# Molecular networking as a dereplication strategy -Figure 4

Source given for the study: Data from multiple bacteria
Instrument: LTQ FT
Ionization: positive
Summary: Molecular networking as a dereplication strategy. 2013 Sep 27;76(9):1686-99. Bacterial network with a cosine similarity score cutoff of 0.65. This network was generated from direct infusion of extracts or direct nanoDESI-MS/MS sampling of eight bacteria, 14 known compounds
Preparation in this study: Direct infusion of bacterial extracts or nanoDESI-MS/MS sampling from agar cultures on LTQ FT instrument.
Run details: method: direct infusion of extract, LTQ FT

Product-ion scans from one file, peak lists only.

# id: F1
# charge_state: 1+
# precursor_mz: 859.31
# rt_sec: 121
#Product m/z	int
765.35	14
766.15	100
767.16	10
781.07	4
END

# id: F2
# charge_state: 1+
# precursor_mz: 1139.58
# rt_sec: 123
#Product m/z	int
759.41	59
760.29	8
768.38	4
775.00	5
776.37	100
777.19	12
785.47	5
793.29	8
949.48	16
966.31	29
END

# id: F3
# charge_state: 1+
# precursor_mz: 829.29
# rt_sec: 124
#Product m/z	int
639.27	16
731.18	6
749.14	18
750.14	92
751.14	100
767.37	6
768.63	19
812.20	7
813.01	5
END

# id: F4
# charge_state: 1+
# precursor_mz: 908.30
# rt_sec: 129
#Product m/z	int
749.14	4
750.18	6
751.15	12
752.26	10
826.97	12
828.22	22
829.04	100
830.08	52
END

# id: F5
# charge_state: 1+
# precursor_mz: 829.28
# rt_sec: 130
#Product m/z	int
639.33	13
731.13	4
749.37	26
750.19	97
751.17	100
767.30	7
768.43	12
769.40	4
812.09	8
812.86	4
END

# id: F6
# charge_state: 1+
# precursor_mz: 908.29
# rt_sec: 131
#Product m/z	int
749.26	4
750.24	5
751.15	14
752.17	10
827.00	12
828.12	18
828.99	100
830.00	50
END

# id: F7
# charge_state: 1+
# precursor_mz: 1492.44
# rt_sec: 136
#Product m/z	int
749.07	9
765.27	28
799.30	9
954.65	9
1110.89	18
1145.14	100
1146.17	33
1286.57	11
1338.30	10
1490.82	10
END

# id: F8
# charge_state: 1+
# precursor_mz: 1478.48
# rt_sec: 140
#Product m/z	int
749.31	15
750.55	27
751.31	18
1097.27	36
1113.67	46
1130.06	42
1131.20	100
1132.46	24
1329.47	13
1443.08	17
END

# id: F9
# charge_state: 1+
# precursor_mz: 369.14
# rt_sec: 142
#Product m/z	int
289.14	88
305.13	6
307.10	68
323.12	9
324.42	49
325.25	52
333.07	37
341.13	39
350.55	12
351.16	100
END

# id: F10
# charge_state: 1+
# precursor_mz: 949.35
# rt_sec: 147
#Product m/z	int
584.97	26
601.86	30
758.21	67
758.83	100
759.57	43
775.16	58
776.19	91
776.83	53
917.51	28
931.11	51
END

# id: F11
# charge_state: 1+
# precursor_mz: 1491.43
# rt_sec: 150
#Product m/z	int
764.52	24
798.99	38
963.60	25
1089.65	30
1111.14	28
1143.29	29
1144.13	83
1145.09	100
1454.65	40
1456.63	23
END

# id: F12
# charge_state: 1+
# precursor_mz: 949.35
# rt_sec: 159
#Product m/z	int
758.08	95
759.03	33
760.48	26
774.62	47
775.48	37
776.18	100
776.82	42
862.61	31
914.99	25
931.86	20
END

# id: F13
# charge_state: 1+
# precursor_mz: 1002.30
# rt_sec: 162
#Product m/z	int
638.02	13
655.17	100
656.14	22
827.93	30
828.76	21
957.39	13
969.19	21
983.14	14
984.17	22
985.16	11
END

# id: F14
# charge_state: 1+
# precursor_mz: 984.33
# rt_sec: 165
#Product m/z	int
620.33	24
637.19	29
793.27	37
810.53	19
859.04	20
893.08	100
942.01	78
942.94	19
951.36	19
967.41	21
END

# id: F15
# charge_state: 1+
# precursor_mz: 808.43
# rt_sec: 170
#Product m/z	int
384.14	20
385.16	16
545.19	8
546.21	17
645.41	40
646.27	100
647.26	7
END

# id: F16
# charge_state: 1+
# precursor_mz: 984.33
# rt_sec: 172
#Product m/z	int
603.17	20
620.49	31
637.17	29
671.43	20
769.59	20
793.25	21
810.67	15
893.07	100
942.05	55
949.11	15
END

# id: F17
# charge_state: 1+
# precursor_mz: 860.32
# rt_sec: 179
#Product m/z	int
507.38	24
511.12	26
512.21	30
513.10	71
595.29	27
767.18	76
768.19	60
773.36	100
774.40	24
815.28	26
END

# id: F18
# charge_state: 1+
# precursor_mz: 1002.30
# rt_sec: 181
#Product m/z	int
655.07	100
656.14	30
811.39	26
828.12	19
931.13	19
957.06	23
967.99	35
970.69	18
983.33	26
984.31	51
END

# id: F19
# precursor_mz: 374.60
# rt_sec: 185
#Product m/z	int
312.29	100
313.44	19
356.27	20
357.34	4
END

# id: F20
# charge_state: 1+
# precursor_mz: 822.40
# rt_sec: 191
#Product m/z	int
369.10	9
400.12	14
561.15	30
631.52	20
632.42	9
660.59	8
661.25	100
662.33	18
776.49	17
777.29	9
END

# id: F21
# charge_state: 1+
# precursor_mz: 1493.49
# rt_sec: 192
#Product m/z	int
729.23	14
765.32	19
766.74	19
1121.42	15
1128.77	21
1145.31	50
1146.26	100
1456.28	19
1475.03	17
1491.80	19
END

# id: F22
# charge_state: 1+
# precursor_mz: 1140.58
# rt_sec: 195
#Product m/z	int
759.43	51
760.34	30
776.44	100
777.17	38
777.82	18
785.55	7
949.36	22
950.39	11
966.40	48
967.32	21
END

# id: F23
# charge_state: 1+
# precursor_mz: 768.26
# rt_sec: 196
#Product m/z	int
369.06	6
385.06	9
386.09	8
387.03	14
421.05	6
731.16	34
732.19	41
733.14	100
734.14	50
751.31	11
END

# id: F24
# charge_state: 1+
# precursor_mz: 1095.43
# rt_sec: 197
#Product m/z	int
669.26	11
715.19	33
730.60	18
731.22	30
748.25	17
749.19	100
750.24	12
920.86	10
1076.54	11
1077.20	63
END

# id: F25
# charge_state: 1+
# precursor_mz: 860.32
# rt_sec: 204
#Product m/z	int
507.27	18
513.21	33
595.36	36
733.37	22
767.21	40
768.20	25
771.20	18
773.36	100
774.40	26
827.35	19
END

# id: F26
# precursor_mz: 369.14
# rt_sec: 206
#Product m/z	int
267.01	8
289.14	77
305.04	10
307.19	65
323.16	11
324.44	55
325.14	38
333.22	38
341.14	25
351.03	100
END

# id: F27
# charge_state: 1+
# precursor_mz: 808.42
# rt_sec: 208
#Product m/z	int
384.14	20
385.14	17
545.21	8
546.20	16
645.29	29
646.25	100
647.25	10
END

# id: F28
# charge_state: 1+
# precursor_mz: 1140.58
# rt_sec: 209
#Product m/z	int
759.45	50
760.19	20
760.80	11
776.42	100
777.33	50
793.31	7
949.38	20
950.36	11
966.36	39
967.17	12
END

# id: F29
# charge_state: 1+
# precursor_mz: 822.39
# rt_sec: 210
#Product m/z	int
369.01	13
400.13	14
561.17	26
631.56	17
632.36	12
661.18	100
662.28	27
776.49	28
777.32	19
804.58	9
END

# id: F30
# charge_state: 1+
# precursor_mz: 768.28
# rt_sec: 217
#Product m/z	int
369.13	10
385.11	9
387.09	10
577.50	11
731.17	17
732.18	72
733.19	54
734.16	100
750.23	9
751.35	24
END

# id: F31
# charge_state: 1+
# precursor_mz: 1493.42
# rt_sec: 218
#Product m/z	int
765.19	35
766.37	36
1112.15	21
1145.09	30
1146.05	100
1147.12	40
1280.30	32
1318.52	23
1402.01	39
1475.47	24
END

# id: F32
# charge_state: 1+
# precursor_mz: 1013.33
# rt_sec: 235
#Product m/z	int
650.53	35
665.16	41
666.24	47
667.24	41
789.42	54
840.44	36
980.08	32
994.82	33
996.18	58
1013.45	100
END

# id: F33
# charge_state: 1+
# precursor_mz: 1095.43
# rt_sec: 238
#Product m/z	int
369.10	5
635.14	9
669.30	9
697.07	9
715.18	31
731.04	28
749.08	100
750.15	12
766.86	5
1077.12	68
END

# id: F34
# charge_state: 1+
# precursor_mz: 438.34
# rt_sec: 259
#Product m/z	int
303.10	15
369.04	13
383.03	100
400.99	81
402.19	26
411.18	13
420.12	23
421.16	23
424.11	9
438.12	10
END

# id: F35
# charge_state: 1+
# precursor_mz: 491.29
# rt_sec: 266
#Product m/z	int
351.05	87
369.00	84
435.13	20
447.13	38
449.16	15
462.18	16
463.15	62
473.16	100
474.35	19
476.20	68
END

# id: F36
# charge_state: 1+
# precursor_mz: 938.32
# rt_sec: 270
#Product m/z	int
508.16	11
574.42	10
591.13	10
592.24	11
748.39	14
765.09	100
765.88	42
768.47	12
919.24	16
920.35	15
END

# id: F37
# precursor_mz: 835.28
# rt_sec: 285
#Product m/z	int
369.10	100
452.97	64
454.05	45
455.08	70
489.01	42
753.07	44
766.45	47
800.10	57
801.11	61
816.47	49
END

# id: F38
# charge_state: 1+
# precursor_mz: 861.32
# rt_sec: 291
#Product m/z	int
481.25	33
514.13	51
515.17	100
768.08	65
774.41	52
782.29	39
826.40	24
827.18	32
828.31	24
842.45	36
END

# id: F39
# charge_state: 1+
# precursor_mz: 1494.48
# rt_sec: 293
#Product m/z	int
801.01	24
1113.16	20
1114.16	20
1131.02	32
1145.28	18
1146.17	24
1147.23	100
1147.99	26
1459.13	30
1460.63	22
END

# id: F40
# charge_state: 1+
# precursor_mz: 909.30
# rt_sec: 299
#Product m/z	int
750.21	7
751.16	8
752.17	15
753.18	7
827.97	20
829.17	32
830.02	100
830.97	42
END

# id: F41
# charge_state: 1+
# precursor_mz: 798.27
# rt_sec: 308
#Product m/z	int
369.17	13
385.07	16
451.04	36
650.23	24
651.37	12
731.14	15
751.26	12
753.29	13
779.28	100
780.29	59
END

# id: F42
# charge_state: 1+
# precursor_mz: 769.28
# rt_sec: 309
#Product m/z	int
369.15	5
386.07	3
387.06	4
578.93	6
595.84	4
733.14	18
735.06	100
750.78	7
751.84	57
752.82	6
END

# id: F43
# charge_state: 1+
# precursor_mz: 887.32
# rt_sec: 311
#Product m/z	int
749.19	34
808.15	10
809.06	45
826.41	13
827.03	100
828.08	15
END

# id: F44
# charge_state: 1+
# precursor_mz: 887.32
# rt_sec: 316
#Product m/z	int
539.16	14
540.11	12
580.27	16
696.45	12
739.22	18
749.05	15
808.03	44
808.98	24
825.96	14
826.99	100
END

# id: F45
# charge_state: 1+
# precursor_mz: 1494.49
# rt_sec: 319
#Product m/z	int
722.44	20
766.51	26
767.50	22
779.52	15
801.22	18
1113.31	23
1146.09	44
1147.21	100
1147.95	18
1296.86	17
END

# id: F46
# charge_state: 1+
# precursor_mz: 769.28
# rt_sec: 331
#Product m/z	int
385.10	8
386.15	9
387.09	16
388.18	11
732.20	19
733.17	20
734.19	40
735.13	100
751.52	33
752.32	13
END

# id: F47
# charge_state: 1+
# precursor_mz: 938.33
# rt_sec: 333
#Product m/z	int
557.24	6
574.43	10
591.12	28
747.25	6
749.28	16
765.31	100
792.48	6
903.18	6
919.30	8
921.43	8
END

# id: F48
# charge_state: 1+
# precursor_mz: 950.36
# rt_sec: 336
#Product m/z	int
586.71	13
587.81	17
602.70	10
603.68	19
742.97	10
759.37	63
760.26	39
761.05	14
765.09	9
776.61	100
END

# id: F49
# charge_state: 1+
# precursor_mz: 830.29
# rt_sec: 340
#Product m/z	int
639.26	6
749.17	15
750.16	18
751.17	100
752.24	58
768.47	8
769.47	8
770.43	3
812.68	8
END

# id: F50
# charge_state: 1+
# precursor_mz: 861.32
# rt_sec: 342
#Product m/z	int
481.00	73
514.31	27
515.06	78
767.27	16
768.19	100
769.14	35
774.35	27
782.02	57
827.10	26
842.31	16
END

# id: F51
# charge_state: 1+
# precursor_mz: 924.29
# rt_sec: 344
#Product m/z	int
577.23	31
639.33	20
733.61	18
749.49	33
750.28	100
751.36	35
757.16	18
882.83	18
904.91	32
906.03	20
END

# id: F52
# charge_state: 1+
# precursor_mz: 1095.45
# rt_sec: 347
#Product m/z	int
635.18	9
669.19	11
697.17	7
715.11	29
716.17	8
731.12	20
749.13	100
750.13	24
1077.13	79
1078.19	26
END

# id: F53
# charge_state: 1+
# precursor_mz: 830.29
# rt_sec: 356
#Product m/z	int
639.39	11
749.17	13
750.32	29
751.20	100
752.16	68
768.30	8
769.40	7
770.36	4
812.33	9
813.27	4
END

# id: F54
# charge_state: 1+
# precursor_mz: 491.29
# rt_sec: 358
#Product m/z	int
351.12	89
369.07	82
419.16	25
447.13	33
448.15	23
463.26	67
464.11	30
473.15	100
476.20	54
477.23	26
END

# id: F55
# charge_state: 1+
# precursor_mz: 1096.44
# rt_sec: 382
#Product m/z	int
635.21	8
669.19	11
697.16	9
715.20	26
731.16	20
732.22	8
749.15	100
750.18	26
1077.14	84
1078.17	29
END

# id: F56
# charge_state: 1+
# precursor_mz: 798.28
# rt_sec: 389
#Product m/z	int
369.05	12
385.08	15
451.06	33
650.23	23
651.23	13
731.17	11
751.31	13
753.32	12
779.30	100
780.27	57
END

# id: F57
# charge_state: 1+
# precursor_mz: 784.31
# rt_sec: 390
#Product m/z	int
369.07	38
370.08	17
437.10	20
636.30	12
737.36	12
747.16	10
748.17	15
750.17	9
765.25	100
766.27	29
END

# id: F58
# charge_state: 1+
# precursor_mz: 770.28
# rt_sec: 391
#Product m/z	int
579.48	6
596.58	6
597.33	5
734.19	11
735.45	24
736.17	100
737.19	8
751.38	6
752.49	59
753.28	24
END

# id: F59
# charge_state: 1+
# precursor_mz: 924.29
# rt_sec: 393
#Product m/z	int
577.26	77
611.54	30
749.39	35
750.04	100
750.69	79
751.36	38
765.05	31
787.25	36
889.07	46
905.39	32
END

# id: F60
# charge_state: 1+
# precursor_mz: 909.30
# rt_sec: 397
#Product m/z	int
750.20	6
751.19	9
752.19	13
753.18	8
827.92	19
828.98	27
829.97	100
830.98	57
END

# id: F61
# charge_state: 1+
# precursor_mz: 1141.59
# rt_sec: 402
#Product m/z	int
759.50	16
760.44	53
761.34	13
776.45	22
777.41	100
778.25	34
794.93	11
949.98	9
950.68	13
967.75	25
END

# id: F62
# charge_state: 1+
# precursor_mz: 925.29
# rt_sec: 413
#Product m/z	int
577.31	43
578.28	56
579.32	39
749.89	100
751.04	71
752.16	44
766.42	40
846.11	53
878.28	38
925.49	49
END

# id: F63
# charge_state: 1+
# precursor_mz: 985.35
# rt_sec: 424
#Product m/z	int
637.31	52
639.20	70
749.21	80
795.38	62
811.09	59
894.01	100
940.00	48
943.68	52
951.04	56
968.32	90
END

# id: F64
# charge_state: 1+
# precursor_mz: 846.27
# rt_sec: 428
#Product m/z	int
369.09	64
370.17	13
434.08	19
595.28	20
753.16	18
765.07	34
766.32	23
767.13	100
768.14	18
813.27	14
END

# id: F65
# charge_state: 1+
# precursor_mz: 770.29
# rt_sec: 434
#Product m/z	int
579.02	5
579.79	6
596.51	6
597.31	4
734.22	13
735.25	11
736.14	100
737.24	7
752.54	64
753.32	24
END

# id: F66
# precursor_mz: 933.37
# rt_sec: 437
#Product m/z	int
586.19	47
587.11	64
742.42	59
743.26	58
758.49	100
759.40	78
769.25	47
770.02	87
914.63	43
915.29	47
END

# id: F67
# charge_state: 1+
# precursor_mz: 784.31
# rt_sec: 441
#Product m/z	int
369.09	29
370.09	13
437.11	20
636.31	12
737.36	9
747.17	11
748.18	9
750.12	10
765.27	100
766.24	24
END

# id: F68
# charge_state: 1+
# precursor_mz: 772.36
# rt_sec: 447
#Product m/z	int
350.05	15
369.13	5
384.21	30
426.04	6
511.16	16
545.21	7
611.25	100
645.28	42
685.34	10
738.16	28
END

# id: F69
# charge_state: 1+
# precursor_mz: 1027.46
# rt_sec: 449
#Product m/z	int
369.06	14
647.33	13
665.08	9
679.27	15
680.20	24
681.16	100
749.13	43
750.13	11
1008.45	10
1009.54	14
END

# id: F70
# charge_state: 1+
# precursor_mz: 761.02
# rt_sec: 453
#Product m/z	int
369.17	100
586.87	59
587.61	96
595.87	52
647.25	58
650.26	53
717.40	66
726.30	49
733.39	87
743.28	89
END

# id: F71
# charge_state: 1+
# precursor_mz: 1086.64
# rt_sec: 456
#Product m/z	int
740.24	5
741.21	12
742.28	7
749.15	100
750.12	45
765.07	4
766.30	12
767.13	5
767.85	9
1086.61	47
END

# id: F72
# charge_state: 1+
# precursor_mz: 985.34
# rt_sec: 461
#Product m/z	int
605.33	19
638.08	16
639.29	100
640.27	20
749.15	28
893.10	22
894.06	42
895.04	27
967.35	27
968.53	13
END

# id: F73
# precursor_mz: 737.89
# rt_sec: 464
#Product m/z	int
369.24	15
391.12	19
392.11	18
409.14	39
433.14	20
477.13	66
675.19	83
676.20	35
693.13	100
719.11	66
END

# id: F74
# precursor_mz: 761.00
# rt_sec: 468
#Product m/z	int
369.14	69
398.34	11
569.16	16
585.80	15
586.98	47
587.99	21
733.25	11
743.26	100
744.14	13
751.36	13
END

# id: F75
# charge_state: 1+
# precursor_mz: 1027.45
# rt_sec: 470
#Product m/z	int
647.29	12
664.57	16
679.33	16
680.36	38
681.18	100
749.15	52
750.23	14
766.18	9
1008.66	21
1009.65	12
END

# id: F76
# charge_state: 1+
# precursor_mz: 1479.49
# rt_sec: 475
#Product m/z	int
749.13	16
750.10	27
751.19	44
752.27	30
786.23	15
1098.14	19
1130.94	34
1131.96	100
1133.17	27
1149.49	16
END

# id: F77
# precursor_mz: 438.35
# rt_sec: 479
#Product m/z	int
303.16	16
304.21	34
361.14	11
383.03	100
401.08	56
408.33	12
410.34	14
420.28	20
421.24	13
423.24	12
END

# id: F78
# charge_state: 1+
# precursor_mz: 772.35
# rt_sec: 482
#Product m/z	int
350.26	10
384.21	31
402.25	5
511.23	13
545.28	9
611.29	100
612.26	4
645.25	42
738.24	7
END

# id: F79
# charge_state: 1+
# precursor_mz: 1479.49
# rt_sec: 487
#Product m/z	int
749.15	18
750.14	28
751.20	55
752.18	38
785.11	12
1098.08	20
1131.03	41
1132.01	100
1148.58	12
1149.52	15
END

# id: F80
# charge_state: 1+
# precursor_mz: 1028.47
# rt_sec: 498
#Product m/z	int
647.16	14
664.33	11
681.09	100
682.16	28
683.46	15
749.08	31
750.12	13
985.54	10
1009.57	13
1010.69	9
END

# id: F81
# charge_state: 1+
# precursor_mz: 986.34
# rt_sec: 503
#Product m/z	int
605.29	14
639.23	100
640.28	44
749.16	38
750.17	17
893.03	26
895.02	27
953.75	13
967.44	29
968.48	36
END

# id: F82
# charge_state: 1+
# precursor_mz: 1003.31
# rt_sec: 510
#Product m/z	int
622.19	16
639.29	15
655.14	50
656.15	100
657.07	51
765.45	11
766.29	11
958.40	12
984.13	15
985.22	20
END

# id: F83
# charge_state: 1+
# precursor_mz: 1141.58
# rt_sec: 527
#Product m/z	int
759.50	22
760.45	61
761.33	17
776.94	83
777.80	100
795.02	13
950.15	9
950.87	23
966.98	10
967.75	29
END

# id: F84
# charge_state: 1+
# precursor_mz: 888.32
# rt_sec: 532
#Product m/z	int
541.10	10
581.29	6
740.30	7
749.30	20
809.06	62
811.39	8
826.93	100
828.28	6
855.48	7
869.45	11
END

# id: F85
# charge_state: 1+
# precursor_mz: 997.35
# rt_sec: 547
#Product m/z	int
650.93	84
806.83	64
823.59	52
824.80	63
917.35	49
947.88	37
952.55	61
979.42	54
980.55	100
997.60	84
END

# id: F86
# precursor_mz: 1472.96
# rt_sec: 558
#Product m/z	int
1092.41	22
1107.33	22
1108.70	82
1109.44	24
1117.96	22
1125.61	100
1382.44	31
1428.93	23
1439.61	30
1473.16	26
END

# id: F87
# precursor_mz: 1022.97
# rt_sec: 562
#Product m/z	int
675.83	54
676.67	50
677.38	64
832.02	100
832.76	59
890.48	79
906.65	54
1004.20	54
1005.25	85
1006.41	48
END

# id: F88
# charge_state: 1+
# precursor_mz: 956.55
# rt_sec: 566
#Product m/z	int
608.63	40
609.24	69
610.23	53
765.11	80
766.28	51
767.12	100
768.38	49
782.43	48
877.47	72
878.18	95
END

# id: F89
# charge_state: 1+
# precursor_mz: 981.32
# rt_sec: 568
#Product m/z	int
600.05	29
633.13	33
634.26	100
635.24	74
765.93	28
789.46	32
790.14	61
946.70	30
947.99	33
963.66	50
END

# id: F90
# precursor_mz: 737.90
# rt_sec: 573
#Product m/z	int
369.06	26
408.58	33
409.31	27
477.03	72
531.17	24
675.15	90
676.27	31
693.22	100
694.27	39
719.09	35
END

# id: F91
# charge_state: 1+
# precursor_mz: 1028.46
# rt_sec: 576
#Product m/z	int
341.43	28
369.10	34
647.15	42
665.30	28
681.29	100
749.14	26
846.05	31
995.56	28
1009.80	59
1010.93	55
END

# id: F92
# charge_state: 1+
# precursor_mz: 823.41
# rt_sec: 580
#Product m/z	int
400.10	15
401.14	4
561.18	32
562.21	14
563.24	3
632.76	4
661.20	100
662.20	55
663.23	15
778.32	3
END

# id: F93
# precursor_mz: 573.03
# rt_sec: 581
#Product m/z	int
366.35	29
382.18	24
383.10	100
399.13	38
400.13	96
429.16	27
545.22	19
554.30	27
555.30	56
556.41	42
END

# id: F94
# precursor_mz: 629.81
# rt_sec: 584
#Product m/z	int
371.19	19
385.08	26
567.17	30
585.21	20
586.19	20
595.25	19
596.18	20
602.13	18
611.16	100
612.21	28
END

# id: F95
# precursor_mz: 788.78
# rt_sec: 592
#Product m/z	int
442.99	12
627.09	8
736.12	9
742.35	8
753.32	16
754.12	100
755.20	43
770.14	26
771.09	19
771.71	15
END

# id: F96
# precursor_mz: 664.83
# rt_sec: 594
#Product m/z	int
343.21	22
589.69	22
602.10	41
619.52	26
620.30	47
630.31	29
631.14	24
645.70	25
646.43	53
647.31	100
END
